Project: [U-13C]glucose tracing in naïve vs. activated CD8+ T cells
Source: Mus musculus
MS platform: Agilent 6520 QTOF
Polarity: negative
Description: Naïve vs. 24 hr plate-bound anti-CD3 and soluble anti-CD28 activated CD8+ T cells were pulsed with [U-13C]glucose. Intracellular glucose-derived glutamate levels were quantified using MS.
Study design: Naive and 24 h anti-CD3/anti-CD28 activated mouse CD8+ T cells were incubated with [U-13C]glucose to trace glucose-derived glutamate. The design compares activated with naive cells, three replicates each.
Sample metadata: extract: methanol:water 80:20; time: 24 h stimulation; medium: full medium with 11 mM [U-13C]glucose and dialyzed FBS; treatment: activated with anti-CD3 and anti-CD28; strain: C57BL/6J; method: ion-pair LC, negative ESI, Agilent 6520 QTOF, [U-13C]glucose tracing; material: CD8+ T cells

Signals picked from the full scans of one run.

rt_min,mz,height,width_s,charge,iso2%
7.07,245.043,6.4e3,4,1,-
7.08,251.063,1.8e4,4,-,-
7.08,335.069,1.1e5,11,-,-
7.08,497.173,7.4e4,10,1,12
7.09,337.067,6.8e3,11,-,-
7.09,174.016,5.9e3,7,-,-
7.09,757.252,1.1e4,6,1,21
7.09,305.078,6.7e3,3,-,-
7.12,357.046,1.7e4,2,-,-
7.14,229.024,1.9e4,2,-,-
7.14,131.046,1.9e5,2,-,-
7.14,113.032,3.3e4,1,-,-
7.14,285.081,1.5e4,2,1,-
7.14,132.043,1.2e4,2,-,-
7.14,114.020,8.6e3,3,1,5
7.14,251.002,7.6e3,2,-,-
7.14,579.209,6.2e3,2,1,15
7.15,494.194,2.5e4,3,1,10
7.16,388.149,5.8e4,2,1,4
7.16,391.158,3.1e4,2,1,3
7.17,871.284,5.0e3,3,1,17
7.18,302.101,2.3e5,3,1,4
7.18,305.111,1.2e5,3,1,2
7.18,242.080,3.5e4,3,1,3
7.18,245.090,1.7e4,3,-,-
7.18,819.317,8.6e3,2,1,12
7.18,816.306,6.0e3,2,1,16
7.18,345.079,6.2e3,4,-,-
7.18,357.080,2.4e4,4,1,4
7.18,292.072,2.1e4,3,1,35
7.18,295.081,1.1e4,3,-,-
7.18,370.088,8.5e3,3,1,6
7.19,354.071,4.6e4,4,1,6
7.24,301.053,5.4e3,4,-,-
7.25,154.027,9.0e3,4,-,-
7.29,274.104,8.4e3,2,1,21
7.30,312.025,7.8e3,3,1,-
7.31,292.080,1.6e4,4,1,7
7.32,214.049,1.6e5,3,1,4
7.32,397.114,2.3e4,3,1,7
